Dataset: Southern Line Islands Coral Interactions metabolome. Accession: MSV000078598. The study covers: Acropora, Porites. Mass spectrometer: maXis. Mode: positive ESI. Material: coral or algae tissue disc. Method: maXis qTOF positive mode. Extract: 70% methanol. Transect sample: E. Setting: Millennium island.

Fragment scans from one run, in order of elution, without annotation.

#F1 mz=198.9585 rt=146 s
mz:
110.0084 111.1260 120.9563 136.9413 138.9520 139.9576 140.9579 141.9283 152.9491 156.9592 157.9637 174.9242 174.9735 176.9807
norm. int.:
192 310 253 183 427 267 239 216 183 999 183 197 380 216

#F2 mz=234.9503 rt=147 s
mz:
122.9719 138.9634 140.9082 148.1263 158.9339 164.9721 181.9509 194.9658 196.9132 199.1427 200.9229 205.8836 216.9477 234.9481
norm. int.:
413 467 673 402 413 423 423 489 478 413 489 478 706 999

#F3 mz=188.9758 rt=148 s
mz:
106.0637 110.9731 117.9394 118.9695 122.9566 128.9611 130.9618 132.9670 134.9388 135.9418 143.0356 151.0036 158.9818 167.9614
norm. int.:
478 468 372 999 383 330 372 744 383 425 531 383 478 584

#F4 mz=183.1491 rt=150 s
mz:
63.0579 97.9590 98.9564 100.8869 114.9560 116.9709 117.9751 120.9530 124.9715 127.9407 133.9773 142.9806 148.9510 156.9714
norm. int.:
477 688 455 611 433 511 477 511 999 488 488 555 577 599

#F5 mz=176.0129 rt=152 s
mz:
71.8794 110.9266 111.9604 120.9342 120.9549 126.9811 128.0239 137.9585 138.9526 140.9619 156.9644 157.0299 158.9671 168.9699
norm. int.:
443 505 453 463 494 535 473 422 999 556 844 463 515 505

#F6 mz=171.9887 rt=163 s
mz:
116.9291 120.9474 134.9379 135.9402 138.9506 140.9529 141.0805 146.9874 152.9514 156.9632 164.0783
norm. int.:
714 348 660 348 999 455 170 410 285 419 54

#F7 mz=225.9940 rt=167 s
mz:
84.9692 99.9675 104.9595 106.9673 116.9557 120.9563 125.9115 138.9634 138.9822 140.9696 156.9739 174.9882 179.0389 183.9511
norm. int.:
358 424 377 500 490 424 415 999 500 415 744 377 358 462

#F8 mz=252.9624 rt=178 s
mz:
119.0488 123.9139 152.9491 160.9172 165.9024 198.9304 200.9217 200.9471 201.9273 208.9267 213.9227 216.9271 216.9465 217.9265
norm. int.:
490 440 440 549 430 669 470 430 470 450 799 999 549 450

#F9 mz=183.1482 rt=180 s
mz:
97.9560 101.9462 113.9639 114.9541 115.9672 116.9717 120.9586 124.9732 126.9674 127.9387 133.9805 135.0938 140.9556 175.9605
norm. int.:
500 510 510 500 739 759 552 593 999 520 479 479 500 552

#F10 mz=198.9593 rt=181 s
mz:
82.9396 97.9934 106.9942 109.0068 120.9499 128.0378 130.0591 134.9454 138.9509 138.9549 140.9556 156.9613 174.9727 176.9917
norm. int.:
266 248 242 290 485 313 254 213 431 485 272 999 313 207

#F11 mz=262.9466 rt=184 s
mz:
119.0287 171.0730 176.9672 178.9293 194.9237 198.9332 198.9822 212.9656 218.9586 224.9482 234.9285 244.9384 252.9397 252.9651
norm. int.:
586 467 586 489 576 554 521 445 999 565 608 771 576 576

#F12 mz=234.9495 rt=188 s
mz:
100.9330 132.9554 134.9410 138.9658 150.9619 159.0444 170.9173 171.0813 178.9245 180.9081 198.9394 200.9247 216.9406 218.1148
norm. int.:
436 521 595 999 404 414 425 361 478 468 478 510 436 446

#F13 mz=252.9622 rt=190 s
mz:
105.0716 129.0688 145.0921 152.9540 153.9352 164.9771 172.0587 191.9399 198.9298 208.9851 212.9601 222.8668 234.9508 237.9649
norm. int.:
400 400 390 409 438 609 428 999 400 409 419 419 771 428

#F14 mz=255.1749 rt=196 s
mz:
115.0224 117.0770 119.0538 121.1044 129.0702 160.0350 170.0158 194.0306 198.9290 216.9369 234.9392 234.9527 252.8996 252.9499
norm. int.:
508 571 606 571 419 482 410 508 758 999 473 633 419 437

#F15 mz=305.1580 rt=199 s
mz:
129.0644 174.9769 190.9459 207.2166 224.9010 225.0384 231.8550 231.9277 259.9042 263.1229 269.9301 270.9088 270.9383 305.1566
norm. int.:
261 261 333 261 320 294 268 274 353 327 281 327 385 999

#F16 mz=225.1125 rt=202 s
mz:
98.9592 104.9596 115.9656 116.9315 120.9520 122.9566 126.9691 134.9434 135.9371 138.9638 156.9761 160.9881 184.9650 195.9566
norm. int.:
477 466 455 533 999 466 455 477 400 555 710 533 633 433

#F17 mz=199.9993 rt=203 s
mz:
105.0739 116.9344 116.9753 120.9527 132.8982 134.9458 138.9487 152.9346 152.9568 156.9750 157.9570 168.9664 171.0060 174.9765
norm. int.:
389 548 371 663 371 548 999 477 371 407 416 398 451 858

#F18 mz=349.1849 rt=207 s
mz:
123.0978 142.0753 201.0996 205.1332 205.1560 216.9141 220.8747 230.9497 252.9245 263.9306 270.9153 290.9075 303.3679 349.1855
norm. int.:
434 413 402 380 489 434 543 543 456 489 510 423 413 999

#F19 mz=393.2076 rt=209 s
mz:
149.0240 171.0266 209.0573 233.0810 262.9389 300.9012 308.8770 315.2303 331.8766 348.1858 352.8399 373.1907 377.9118 393.2108
norm. int.:
999 325 374 528 309 341 341 333 325 447 447 374 366 715

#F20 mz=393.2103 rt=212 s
mz:
120.0802 122.0291 149.0238 155.0462 189.0147 204.8853 207.0448 222.8968 270.9908 297.8501 300.9220 309.8783 388.8115 393.2070
norm. int.:
182 193 480 193 276 281 254 210 243 226 237 188 237 999

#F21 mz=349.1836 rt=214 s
mz:
215.1299 222.9088 230.1249 239.8296 239.9406 247.0746 254.8848 254.9102 274.8974 290.8875 300.8911 311.2921 320.8957 349.1811
norm. int.:
115 110 105 120 125 95 90 100 88 108 120 105 103 999

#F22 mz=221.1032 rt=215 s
mz:
87.9394 108.0550 116.9278 121.0659 128.9334 134.9361 152.9481 154.9298 154.9893 158.9190 176.9758 194.9160 195.0522 212.0987
norm. int.:
948 677 626 610 847 863 643 576 999 762 626 576 508 728

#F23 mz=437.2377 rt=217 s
mz:
162.9889 217.0134 221.1110 234.8799 241.1067 285.1142 314.8375 330.8723 332.8738 361.2786 363.8633 370.8673 398.4179 437.2343
norm. int.:
191 198 163 145 174 145 202 142 152 188 159 177 145 999

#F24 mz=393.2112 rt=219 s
mz:
124.0600 140.1411 149.0225 201.1246 265.8706 281.0855 298.8533 300.8730 303.9015 338.8742 360.3747 390.8660 391.1730 393.2097
norm. int.:
81 62 127 62 62 91 84 97 80 64 67 67 64 999

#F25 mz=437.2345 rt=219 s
mz:
127.1135 151.0105 166.0883 195.1045 215.0242 249.1054 253.1077 254.8682 278.9074 315.8484 318.3577 332.9029 344.9393 437.2358
norm. int.:
203 186 234 186 159 208 195 195 172 212 195 155 186 999

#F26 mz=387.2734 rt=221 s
mz:
149.0998 173.1335 179.1241 196.1347 205.1287 208.9707 218.9413 223.1433 228.9184 229.9434 266.0072 321.3874 328.9026 331.1842
norm. int.:
191 164 183 214 999 175 191 175 168 191 206 168 175 172

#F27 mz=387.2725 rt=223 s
mz:
109.0670 116.9795 139.0081 151.1528 179.1228 205.1296 255.2534 271.9944 297.9017 303.1809 317.2018 318.9199 331.1339 347.0879
norm. int.:
200 184 173 200 223 999 211 188 230 184 184 181 169 173

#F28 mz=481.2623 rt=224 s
mz:
156.0690 205.1305 229.0723 253.0609 269.9500 324.8762 378.8489 382.8458 412.8252 423.1813 430.7940 479.2604 479.2966 481.2634
norm. int.:
154 114 148 111 151 96 120 117 139 136 92 142 92 999

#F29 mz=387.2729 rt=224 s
mz:
169.1340 171.1148 178.1208 183.0719 184.9889 196.1336 205.1296 236.1445 240.1712 251.9786 298.8878 303.8356 336.9132 360.7455
norm. int.:
313 404 435 366 359 610 999 374 420 290 564 435 313 275

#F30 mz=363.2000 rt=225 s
mz:
134.9431 136.0621 143.0852 181.0309 183.1500 205.1285 207.1160 229.1652 258.0972 270.9051 278.9274 297.1766 337.1179 363.2001
norm. int.:
153 186 194 246 157 160 145 190 175 183 175 164 168 999

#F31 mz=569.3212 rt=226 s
mz:
224.9307 281.1425 298.8364 365.1290 376.1876 400.8334 402.8403 412.4000 453.9579 475.2441 505.7933 537.8016 567.7241 569.3143
norm. int.:
261 299 337 312 274 331 248 274 299 274 344 280 299 999

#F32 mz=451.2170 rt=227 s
mz:
164.9847 215.0885 242.0566 258.0973 304.3251 324.1442 325.8377 328.9312 335.8776 392.1855 413.9089 449.2408 449.3220 451.2107
norm. int.:
163 163 166 221 236 170 186 170 163 182 194 182 186 999

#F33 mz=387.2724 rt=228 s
mz:
111.0420 164.9157 178.1232 205.1310 206.1333 229.1081 238.9146 261.9165 263.0613 263.0968 276.0762 277.9014 300.8975 308.8627
norm. int.:
108 118 110 999 113 118 110 123 143 113 110 118 153 123

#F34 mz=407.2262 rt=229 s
mz:
205.0703 228.8973 257.9823 293.7454 296.8853 305.1591 312.9019 350.8497 357.8295 363.2565 405.1730 405.2047 405.2328 407.2240
norm. int.:
183 176 198 183 226 151 162 176 165 144 417 140 151 999

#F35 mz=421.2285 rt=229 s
mz:
148.1190 163.0272 238.1707 239.9956 241.0915 260.1319 275.1147 299.8557 335.8549 337.2053 365.8749 411.2408 418.2816 421.2344
norm. int.:
540 448 418 500 448 428 428 479 459 509 479 479 479 999

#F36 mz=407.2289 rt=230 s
mz:
130.0636 154.0491 215.1327 241.0764 278.9214 282.3524 290.8429 297.8399 305.1561 351.8725 359.2660 385.1782 405.1773 407.2276
norm. int.:
190 214 166 166 170 214 235 182 178 166 170 210 210 999

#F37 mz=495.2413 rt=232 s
mz:
107.9681 215.1415 283.8929 296.9200 310.1412 314.1359 327.8390 340.8528 350.2838 371.8809 405.8426 452.1201 493.2588 495.2415
norm. int.:
224 187 187 173 269 178 178 201 160 201 160 182 228 999

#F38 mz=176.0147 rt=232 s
mz:
91.0574 92.9032 94.8955 100.9511 116.9300 120.9542 138.9534 142.9855 156.9675 158.9666
norm. int.:
280 639 210 412 263 307 999 500 456 350

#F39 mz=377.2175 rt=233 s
mz:
173.0653 188.0716 205.1334 213.0008 251.0129 267.1640 290.8700 297.8944 307.9050 314.2060 315.0074 318.8767 320.8666 377.2149
norm. int.:
307 272 321 272 251 307 265 475 280 307 286 384 286 999

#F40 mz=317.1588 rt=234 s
mz:
119.0854 125.1688 148.8927 150.0631 158.9112 164.9157 174.0591 178.1202 184.9159 194.9073 205.1309 234.8984 237.9133 268.0236
norm. int.:
406 439 582 670 659 461 516 999 450 571 889 571 637 637

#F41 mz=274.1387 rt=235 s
mz:
105.0696 133.0126 156.8878 185.0215 185.0729 198.9328 198.9572 205.1270 212.9194 223.0986 229.0448 230.9313 234.9393 252.9686
norm. int.:
616 592 511 488 488 987 488 999 674 581 569 465 465 453

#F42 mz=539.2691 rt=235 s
mz:
247.1054 264.1050 350.8943 353.1836 355.4314 395.4877 417.3580 418.8476 463.2926 498.3722 508.4871 537.2487 537.3217 539.2722
norm. int.:
205 258 205 184 273 200 210 273 231 216 247 195 189 999

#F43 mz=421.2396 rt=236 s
mz:
178.0152 239.0914 265.1448 272.1093 306.8936 307.8706 330.9927 339.3076 346.8947 362.9196 404.7488 415.1538 419.2265 421.2415
norm. int.:
89 98 87 87 98 137 102 94 85 89 85 89 242 999

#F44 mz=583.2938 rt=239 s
mz:
335.1149 340.8671 389.1998 403.1081 420.0951 437.8657 446.7481 448.8709 466.9371 472.2681 476.4209 485.7719 581.3237 583.2916
norm. int.:
500 500 443 349 349 386 490 443 320 424 311 349 528 999

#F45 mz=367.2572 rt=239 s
mz:
101.0610 149.0555 150.0291 183.1443 185.1128 185.1624 186.1222 205.1310 206.1334 207.1420 240.8722 290.8938 327.8854 357.8597
norm. int.:
183 162 162 257 999 186 186 257 176 165 165 165 295 197

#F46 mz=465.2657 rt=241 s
mz:
166.9925 173.1360 178.1208 200.9018 236.7750 281.1391 304.3529 312.3353 319.2321 332.8559 361.9602 399.1813 447.2444 465.2682
norm. int.:
102 123 109 118 111 109 125 114 116 147 104 135 149 999

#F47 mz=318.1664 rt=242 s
mz:
102.0658 124.0822 162.9357 178.1203 180.9533 199.0975 201.0655 204.9360 205.1306 206.1262 215.1089 243.9741 253.1110 260.0804
norm. int.:
333 378 320 468 340 288 333 346 999 384 288 320 301 288

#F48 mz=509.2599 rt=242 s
mz:
259.1728 314.8836 319.1325 332.8813 342.3346 356.9564 359.0050 367.9258 372.8480 396.0776 396.4223 483.0250 507.2765 509.2636
norm. int.:
118 134 137 147 150 150 166 118 175 153 128 134 179 999

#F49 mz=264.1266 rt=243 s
mz:
97.1028 107.0861 115.0561 125.0946 125.9850 128.0577 139.0477 143.1042 151.9635 183.0800 184.8725 216.9444 244.9276 248.9365
norm. int.:
338 322 999 645 354 385 338 409 464 354 378 354 322 385

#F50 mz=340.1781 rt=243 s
mz:
102.0678 152.0346 156.9601 160.9877 177.1157 189.0827 193.0886 198.9852 199.9747 219.8639 240.8905 252.9020 267.9550 337.6772
norm. int.:
874 750 750 687 640 640 702 843 671 734 999 827 687 827

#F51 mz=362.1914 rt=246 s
mz:
144.0798 156.1383 175.1058 177.1141 183.1489 196.1319 205.1318 234.9380 284.1373 301.1427 317.0206 359.6983 360.1908 362.1896
norm. int.:
197 542 151 155 999 168 197 194 164 164 155 414 161 769

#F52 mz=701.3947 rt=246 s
mz:
135.0519 177.1026 291.2944 307.1511 357.1672 413.2574 462.1538 542.8353 566.4066 567.2216 577.8321 602.8860 614.7607 701.3933
norm. int.:
133 133 116 139 112 99 139 129 95 116 92 129 92 999

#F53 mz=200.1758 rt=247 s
mz:
96.9382 104.8678 116.9772 119.0442 129.0373 138.9647 140.9542 150.9521 156.9633 158.9607 163.9078 174.9751 176.9782 194.9964
norm. int.:
430 517 412 386 368 657 727 430 605 885 368 999 430 438

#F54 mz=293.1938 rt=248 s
mz:
152.9910 184.1125 193.1223 194.0835 197.1507 207.1306 207.1507 212.0934 230.1084 239.1057 248.1152 249.1230 254.1256 257.1222
norm. int.:
210 237 251 912 219 274 265 999 766 374 410 205 237 534

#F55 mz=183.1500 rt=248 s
mz:
97.9578 98.0997 101.9533 108.9941 115.1054 115.9681 116.9726 120.9584 127.9565 127.9723 138.9633 154.9791 158.9596 174.9636
norm. int.:
620 515 473 452 463 999 925 589 463 599 883 558 463 494

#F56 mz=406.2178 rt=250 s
mz:
124.0825 133.0852 144.0704 188.0991 206.1265 210.1119 223.1108 264.1248 265.1691 334.3906 381.2079 403.7105 404.2083 406.2165
norm. int.:
54 75 44 90 48 48 43 55 43 44 51 44 75 999

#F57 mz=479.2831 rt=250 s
mz:
140.1509 142.9451 185.1653 221.1323 315.3505 317.8366 336.8774 337.2538 338.2597 356.9382 397.8708 426.8372 449.2257 477.2698
norm. int.:
661 633 577 760 802 591 760 732 999 577 661 577 605 970

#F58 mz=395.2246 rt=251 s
mz:
133.0874 135.0867 144.0728 166.0810 177.1176 185.0163 219.0624 221.1293 265.1609 283.1857 288.8947 295.1324 319.2220 378.8604
norm. int.:
999 617 510 457 701 478 521 489 819 468 638 553 563 691

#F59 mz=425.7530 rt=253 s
mz:
68.9371 122.0576 133.0871 144.0772 166.0911 188.0989 278.0940 303.3712 349.8439 358.1610 365.2042 369.0417 384.8965 412.7680
norm. int.:
490 434 999 622 528 424 424 490 481 518 518 566 424 434

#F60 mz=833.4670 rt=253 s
mz:
123.0381 163.9944 221.0936 221.1380 234.1030 319.1434 354.1981 359.1637 528.7244 653.2860 720.5430 779.9213 830.5199 833.4720
norm. int.:
326 500 358 423 456 521 369 402 326 369 423 456 348 999

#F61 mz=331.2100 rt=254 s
mz:
134.9409 166.0756 171.1254 189.0528 194.9184 203.1084 208.9506 214.9106 256.9061 259.8976 273.1679 294.8996 329.1924 331.2087
norm. int.:
85 90 81 96 92 83 89 79 106 106 77 74 187 999

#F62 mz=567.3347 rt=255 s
mz:
183.1447 216.9140 251.0792 392.3000 426.3351 451.8402 457.3570 458.3919 481.4299 524.8140 525.1332 547.2450 565.3126 567.3363
norm. int.:
190 140 123 123 146 130 117 183 143 143 127 117 316 999

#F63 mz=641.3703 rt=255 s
mz:
205.0618 250.1780 256.2047 296.9436 334.8890 354.8989 397.9417 402.8763 520.5003 521.9316 553.7126 555.2780 639.3005 641.3764
norm. int.:
410 390 440 340 360 340 380 330 340 450 420 390 360 999

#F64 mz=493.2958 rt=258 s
mz:
111.1091 117.0589 144.0750 169.9972 175.0794 215.1469 313.1342 347.9662 363.3588 390.8622 419.0715 450.9561 491.2516 493.3014
norm. int.:
473 518 464 410 428 339 571 455 446 455 419 428 401 999

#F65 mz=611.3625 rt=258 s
mz:
135.0519 207.1219 245.0354 337.1035 402.0418 428.8663 436.8459 476.1558 495.1207 511.8904 514.7855 599.3774 609.3519 611.3600
norm. int.:
186 199 156 173 268 160 190 164 190 190 151 182 182 999

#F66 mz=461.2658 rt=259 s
mz:
177.1117 232.1762 293.2612 298.9259 332.6563 356.7276 364.3878 377.8959 392.8166 396.8705 399.3604 404.9043 458.2380 459.1550
norm. int.:
919 822 854 790 838 919 854 999 741 854 886 919 838 790

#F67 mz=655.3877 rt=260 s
mz:
164.9186 211.1432 224.8684 229.1537 307.2737 323.2138 426.9525 439.8720 472.8616 490.8481 539.2483 565.7399 653.3568 655.3849
norm. int.:
166 193 161 219 166 182 245 156 203 208 177 260 224 999

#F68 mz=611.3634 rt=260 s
mz:
235.1215 292.8597 297.0779 315.0786 337.1808 343.0170 374.1721 413.4483 419.7980 492.7019 521.9007 590.7894 609.3511 611.3684
norm. int.:
333 362 382 509 362 353 382 421 343 500 372 392 676 999

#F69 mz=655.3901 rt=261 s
mz:
278.1673 375.2044 408.3524 417.0578 430.0341 436.7590 492.7768 511.2473 527.2340 555.4523 560.7844 595.2482 627.8040 655.3866
norm. int.:
279 380 387 294 372 349 325 519 341 333 341 271 279 999

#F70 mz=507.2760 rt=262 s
mz:
210.1725 248.1675 248.2930 279.1137 338.7138 338.9226 345.0953 348.3530 349.8405 358.9641 381.8921 406.8456 447.2620 507.2719
norm. int.:
265 247 289 277 241 259 313 307 319 313 307 271 343 999

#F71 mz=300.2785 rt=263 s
mz:
95.0835 128.0661 139.0667 140.1419 142.0919 143.0973 149.1358 150.9716 159.0694 197.0361 229.0751 239.9156 263.7334 297.9187
norm. int.:
609 646 548 999 573 548 695 634 865 877 816 670 621 536

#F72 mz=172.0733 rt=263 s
mz:
116.9306 121.0329 134.9419 138.9486 144.0799 146.0456 152.9570 156.9603
norm. int.:
999 500 786 647 435 305 518 500

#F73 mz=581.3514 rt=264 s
mz:
137.0787 201.1333 235.1761 330.1960 348.1075 353.9097 389.1605 409.7609 423.0620 438.7616 439.8295 454.2974 472.8002 581.3514
norm. int.:
171 161 137 134 134 165 122 143 140 149 119 128 149 999

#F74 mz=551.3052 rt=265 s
mz:
117.9565 119.0724 134.9478 144.0727 238.1492 420.8419 435.3496 437.1996 439.2119 461.3241 510.8147 514.7133 535.0036 551.2986
norm. int.:
428 428 504 638 495 447 552 523 419 428 438 438 466 999

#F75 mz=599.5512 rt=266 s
mz:
140.1430 141.1538 263.0901 380.8185 380.9701 444.7558 458.8347 461.4070 486.4252 487.4486 488.4114 508.9850 596.3499 599.5470
norm. int.:
90 118 94 80 86 78 104 80 116 78 104 76 78 999

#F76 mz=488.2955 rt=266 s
mz:
109.0044 219.0914 274.2008 306.7952 319.9614 352.8916 354.0554 355.3561 355.4199 364.3495 368.8872 394.2179 413.2719 488.2978
norm. int.:
323 292 377 430 384 338 330 315 284 400 515 307 430 999

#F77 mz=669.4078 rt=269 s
mz:
260.1153 316.9137 319.8009 437.1987 461.0112 461.2890 507.7683 513.3134 527.7854 554.7518 566.5713 568.7479 616.7648 667.3562
norm. int.:
745 890 672 763 672 672 690 999 926 817 708 690 672 745

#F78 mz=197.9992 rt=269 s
mz:
106.9938 111.8992 120.9530 122.9488 138.9513 140.9593 156.9587 158.9686 169.0743 174.9744 176.9706 189.0524 192.9778 194.9903
norm. int.:
445 344 621 621 999 512 672 361 411 672 680 403 470 420

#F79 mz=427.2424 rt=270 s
mz:
140.1340 144.0772 145.0871 202.0090 281.1888 283.8183 311.0594 337.8562 367.8911 375.8166 389.2306 393.1861 399.1331 427.2477
norm. int.:
231 273 347 247 252 294 300 263 231 237 279 247 252 999

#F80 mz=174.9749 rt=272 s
mz:
107.0743 115.0072 118.9616 120.9409 129.9545 138.9445 140.9624 142.9330 152.9491 156.9624 158.9589 159.0919
norm. int.:
719 633 548 512 426 609 487 512 292 999 536 792

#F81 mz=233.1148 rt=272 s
mz:
74.0042 95.0466 113.9616 115.9997 119.9601 130.8864 133.0080 134.0752 134.9478 136.9738 146.9151 152.9540 164.9439 216.9403
norm. int.:
932 999 755 999 777 843 910 843 821 755 777 910 888 755

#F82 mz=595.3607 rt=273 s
mz:
323.1490 338.1972 411.9678 419.3734 420.7686 455.8218 464.2444 474.7455 490.7769 493.5234 494.8640 510.3202 561.2931 595.3640
norm. int.:
304 319 333 355 304 319 420 282 290 398 311 348 275 999

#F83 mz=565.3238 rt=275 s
mz:
173.0916 206.0721 280.9157 327.8530 364.1524 370.9062 402.6847 432.8864 435.3622 437.3329 448.9258 475.1532 563.3795 565.3198
norm. int.:
314 378 285 357 293 321 442 378 392 314 335 378 378 999

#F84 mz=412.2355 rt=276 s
mz:
102.0660 124.0824 235.1275 283.8123 295.1973 317.9004 319.3642 352.8356 371.0023 394.2701 409.0703 409.7291 410.2248 412.2322
norm. int.:
301 301 331 391 283 313 289 271 283 289 277 361 319 999

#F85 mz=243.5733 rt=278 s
mz:
111.0882 113.0562 119.0874 121.1030 128.9559 138.9845 140.1441 141.1445 153.0575 174.9216 182.9375 200.9500 205.0819 231.1342
norm. int.:
290 266 290 290 313 290 999 319 384 378 325 431 343 343

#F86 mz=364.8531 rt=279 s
mz:
140.1426 159.0895 219.9587 226.1773 227.1782 235.9644 244.1298 274.0858 274.9070 275.0918 303.1772 314.9405 320.2254 325.8740
norm. int.:
999 256 256 331 279 279 290 302 261 273 285 296 290 320

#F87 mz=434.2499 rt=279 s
mz:
133.0862 147.0624 169.0851 227.9619 235.1335 326.8556 376.8483 381.8880 397.8784 408.2195 418.2005 431.3929 432.2490 434.2502
norm. int.:
322 315 308 342 322 294 315 342 356 465 315 349 315 999

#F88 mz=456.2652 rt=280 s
mz:
122.0644 144.0753 154.9497 177.1109 277.1791 305.0588 356.8670 364.0657 364.8636 372.8643 385.4635 424.9726 439.8762 456.2634
norm. int.:
486 530 530 416 716 495 504 513 804 416 495 469 433 999

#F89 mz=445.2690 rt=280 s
mz:
115.9571 119.0816 158.0821 261.1445 265.1027 266.1732 339.1207 351.4210 352.1190 385.0963 387.9019 412.2815 413.2986 418.8281
norm. int.:
822 628 660 935 741 935 660 741 758 725 693 999 644 774

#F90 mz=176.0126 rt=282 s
mz:
91.0479 94.8954 106.9921 116.0642 116.9332 118.9640 133.0702 134.9397 138.9565 150.9497 152.9530 153.0650 154.9868 156.9629
norm. int.:
428 440 999 464 594 464 428 559 404 571 571 416 523 583

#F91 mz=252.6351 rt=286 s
mz:
53.0061 121.0700 135.9368 141.0214 154.0413 169.1263 194.9099 198.9328 199.9465 216.9304 228.0457 231.2731 234.9491 235.9439
norm. int.:
358 375 375 466 391 500 483 416 391 366 375 391 816 999
